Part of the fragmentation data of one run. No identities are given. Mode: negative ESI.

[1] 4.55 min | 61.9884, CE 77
(45.994 6)
(61.988 100)

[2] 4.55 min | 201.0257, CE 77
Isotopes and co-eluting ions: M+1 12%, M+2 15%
(48.928 4)
(59.014 100)
(157.036 6)
(201.027 5)

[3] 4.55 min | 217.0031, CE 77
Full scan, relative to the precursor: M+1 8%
(59.014 100)
(80.133 8)
(87.016 10)
(97.205 8)
(157.255 8)
(174.993 31)

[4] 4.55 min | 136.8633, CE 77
(60.910 5)
(74.895 5)
(87.867 5)
(136.863 100)

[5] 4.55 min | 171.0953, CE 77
(154.069 100)
(171.096 71)

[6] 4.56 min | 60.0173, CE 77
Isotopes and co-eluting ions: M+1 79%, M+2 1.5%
(60.017 100)

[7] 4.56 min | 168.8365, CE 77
(57.311 44)
(152.063 81)
(168.837 100)

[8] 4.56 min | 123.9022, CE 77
(44.322 9)
(51.668 8)
(93.580 8)
(123.902 100)

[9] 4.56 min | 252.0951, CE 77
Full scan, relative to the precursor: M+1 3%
(78.735 16)
(100.307 17)
(116.990 16)
(149.724 20)
(153.065 53)
(170.092 100)
(184.414 15)

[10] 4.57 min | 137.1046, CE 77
(45.929 1)
(57.946 1)
(67.084 1)
(104.974 1)
(137.105 100)

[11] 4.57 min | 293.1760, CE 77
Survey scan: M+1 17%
(71.014 5)
(192.117 9)
(220.147 53)
(221.155 100)
(236.106 55)
(274.882 7)

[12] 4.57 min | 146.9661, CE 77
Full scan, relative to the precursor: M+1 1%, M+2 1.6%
(45.994 5)
(61.988 100)

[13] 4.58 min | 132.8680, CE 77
(47.413 2)
(71.127 2)
(81.826 2)
(106.602 2)
(132.868 100)

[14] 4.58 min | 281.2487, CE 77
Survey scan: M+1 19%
(244.977 3)
(281.249 100)

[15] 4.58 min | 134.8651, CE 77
(48.033 2)
(99.926 2)
(134.866 100)

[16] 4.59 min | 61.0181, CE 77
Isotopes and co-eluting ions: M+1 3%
(49.079 1)
(61.018 100)

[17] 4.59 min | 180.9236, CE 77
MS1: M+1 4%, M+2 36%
(83.025 100)
(92.977 14)
(95.090 14)
(180.924 24)

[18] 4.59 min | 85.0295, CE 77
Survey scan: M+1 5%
(53.001 51)
(85.029 100)

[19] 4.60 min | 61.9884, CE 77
(45.993 7)
(61.988 100)

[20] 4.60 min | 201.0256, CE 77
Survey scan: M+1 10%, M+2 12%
(59.014 100)
(157.035 5)
(189.159 4)
(201.026 6)

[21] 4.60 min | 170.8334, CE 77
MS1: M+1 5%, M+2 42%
(154.069 22)
(170.833 100)

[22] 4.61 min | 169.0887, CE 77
(72.009 49)
(110.934 44)
(152.061 100)

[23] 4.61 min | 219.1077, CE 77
(66.233 11)
(137.104 100)

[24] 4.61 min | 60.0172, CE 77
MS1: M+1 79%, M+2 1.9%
(60.017 100)

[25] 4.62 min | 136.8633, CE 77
(90.096 12)
(93.046 6)
(136.863 100)

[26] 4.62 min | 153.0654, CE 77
(72.898 85)
(73.969 84)
(105.877 84)
(109.076 97)
(146.819 100)

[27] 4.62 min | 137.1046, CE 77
(45.978 1)
(59.890 1)
(90.096 1)
(137.105 100)

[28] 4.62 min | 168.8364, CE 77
(40.068 30)
(65.080 37)
(72.009 41)
(152.063 69)
(168.837 100)

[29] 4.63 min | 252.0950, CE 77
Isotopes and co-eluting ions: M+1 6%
(51.397 16)
(56.889 15)
(74.856 15)
(77.118 15)
(94.715 16)
(153.066 63)
(170.092 100)
(246.648 15)

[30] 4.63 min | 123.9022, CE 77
(49.767 9)
(61.190 9)
(68.179 8)
(82.260 10)
(110.009 9)
(114.044 8)
(123.902 100)

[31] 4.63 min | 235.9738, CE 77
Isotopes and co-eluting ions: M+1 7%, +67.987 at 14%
(59.014 100)
(67.996 19)
(89.911 19)
(184.148 18)

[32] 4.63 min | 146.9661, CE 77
(61.988 100)

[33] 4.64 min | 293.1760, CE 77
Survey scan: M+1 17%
(71.014 6)
(220.147 47)
(221.155 100)
(236.106 69)
(236.134 5)

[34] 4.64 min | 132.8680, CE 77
(43.218 2)
(52.409 2)
(52.947 2)
(60.295 2)
(71.621 2)
(91.754 2)
(114.919 2)
(132.868 100)

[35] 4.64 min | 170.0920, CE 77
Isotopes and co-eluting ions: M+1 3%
(72.009 43)
(97.076 7)
(109.076 5)
(153.065 100)
(170.092 71)

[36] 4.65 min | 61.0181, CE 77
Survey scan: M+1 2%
(61.018 100)

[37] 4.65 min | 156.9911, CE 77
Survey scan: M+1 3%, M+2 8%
(53.166 9)
(59.014 100)
(59.642 9)
(100.396 12)
(112.923 10)

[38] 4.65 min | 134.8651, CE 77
(70.017 2)
(99.926 3)
(101.032 2)
(134.866 100)

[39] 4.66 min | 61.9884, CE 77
(45.994 7)
(61.988 100)

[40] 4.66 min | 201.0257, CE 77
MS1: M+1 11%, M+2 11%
(59.014 100)
(157.037 7)

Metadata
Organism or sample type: Escherichia coli
Mass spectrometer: Thermo Orbitrap Exploris 240
Time: 2 h
Dose: 4x MIC
Material: bacterial cell pellet
Strain: clinical isolate
Title: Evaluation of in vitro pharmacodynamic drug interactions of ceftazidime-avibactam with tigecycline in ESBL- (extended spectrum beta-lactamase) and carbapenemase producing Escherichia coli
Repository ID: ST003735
